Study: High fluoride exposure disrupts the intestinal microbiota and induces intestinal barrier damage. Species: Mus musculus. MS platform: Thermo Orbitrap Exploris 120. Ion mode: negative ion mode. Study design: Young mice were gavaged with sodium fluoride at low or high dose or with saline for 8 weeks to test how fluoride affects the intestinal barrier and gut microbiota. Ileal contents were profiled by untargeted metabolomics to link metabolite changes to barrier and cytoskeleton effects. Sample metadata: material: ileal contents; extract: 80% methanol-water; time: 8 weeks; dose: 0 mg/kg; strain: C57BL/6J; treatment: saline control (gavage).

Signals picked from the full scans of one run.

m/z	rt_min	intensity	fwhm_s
191.019	0.95	3.4e6	1
342.068	0.95	3.3e6	1
210.007	0.95	2.6e6	2
249.061	0.95	2.1e6	2
470.127	0.95	2.1e6	1
503.077	0.95	2.0e6	1
671.105	0.95	2.0e6	1
168.018	0.95	1.7e6	2
357.030	0.95	1.7e6	2
348.061	0.95	1.6e6	1
332.109	0.95	1.5e6	2
320.044	0.95	1.3e6	2
124.015	0.95	1.3e6	2
266.033	0.95	1.3e6	2
261.072	0.95	1.3e6	2
378.035	0.95	1.2e6	1
377.040	0.95	1.2e6	1
433.016	0.95	1.2e6	1
251.023	0.95	1.2e6	2
490.074	0.95	1.2e6	1
183.016	0.95	1.1e6	2
236.023	0.95	1.1e6	2
443.116	0.95	1.0e6	1
253.038	0.95	8.0e5	2
239.023	0.95	7.6e5	1
223.075	0.95	7.1e5	2
237.055	0.95	6.8e5	2
199.985	0.95	6.6e5	2
391.103	0.95	6.3e5	1
206.013	0.95	6.3e5	2
518.136	0.95	5.7e5	1
423.076	0.95	5.7e5	1
257.052	0.95	5.5e5	1
257.016	0.95	5.5e5	1
330.130	0.95	5.5e5	3
417.090	0.95	5.2e5	1
316.114	0.95	5.1e5	2
319.053	0.95	5.0e5	1
223.028	0.95	5.0e5	2
334.043	0.95	4.9e5	2
173.056	0.95	4.8e5	4
404.051	0.95	4.7e5	2
341.084	0.95	4.5e5	2
237.007	0.95	4.5e5	2
279.003	0.95	4.5e5	2
489.110	0.95	4.5e5	2
148.043	0.96	3.7e6	2
296.063	0.96	3.6e6	2
275.088	0.96	2.9e6	2
278.949	0.96	2.4e6	2
122.024	0.96	1.6e6	2
350.108	0.96	1.3e6	2
151.026	0.96	1.2e6	2
216.098	0.96	1.0e6	2
322.046	0.96	1.0e6	2
187.072	0.96	9.5e5	2
245.077	0.96	7.9e5	2
147.030	0.96	7.3e5	2
292.103	0.96	6.8e5	2
206.049	0.96	6.6e5	2
186.040	0.96	6.2e5	2
366.017	0.96	6.0e5	1
191.002	0.96	5.6e5	1
231.062	0.96	5.4e5	1
434.973	0.96	5.0e5	1
233.066	0.96	4.9e5	2
367.997	0.96	4.8e5	2
156.030	0.96	4.8e5	2
328.089	0.96	2.0e6	2
257.077	0.96	1.2e6	2
318.045	0.96	6.3e5	2
279.040	0.96	5.9e5	2
416.042	0.96	5.3e5	2
289.103	0.96	4.6e5	2
349.124	0.96	4.5e5	3
386.094	0.96	4.9e5	2
434.117	0.97	5.4e5	1
356.109	0.97	4.8e5	2
395.131	0.97	4.5e5	1
218.067	0.97	2.4e6	2
356.084	0.97	4.7e5	3
111.020	0.99	2.8e6	2
248.053	0.99	9.9e5	4
373.985	0.99	6.5e5	19
300.015	0.99	4.5e5	3
451.035	0.99	1.4e6	3
447.162	0.99	8.3e5	2
98.956	0.99	7.2e5	20
506.062	0.99	5.7e5	3
542.213	1.00	1.6e6	2
399.095	1.00	1.1e6	3
776.198	1.00	8.2e5	2
163.040	1.00	6.9e5	2
216.043	1.00	6.2e5	2
195.992	1.00	6.1e5	14
250.058	1.00	4.5e5	2
461.064	1.00	2.3e6	3
221.066	1.00	1.9e6	3
512.018	1.00	5.1e5	3
278.033	1.00	4.6e5	2
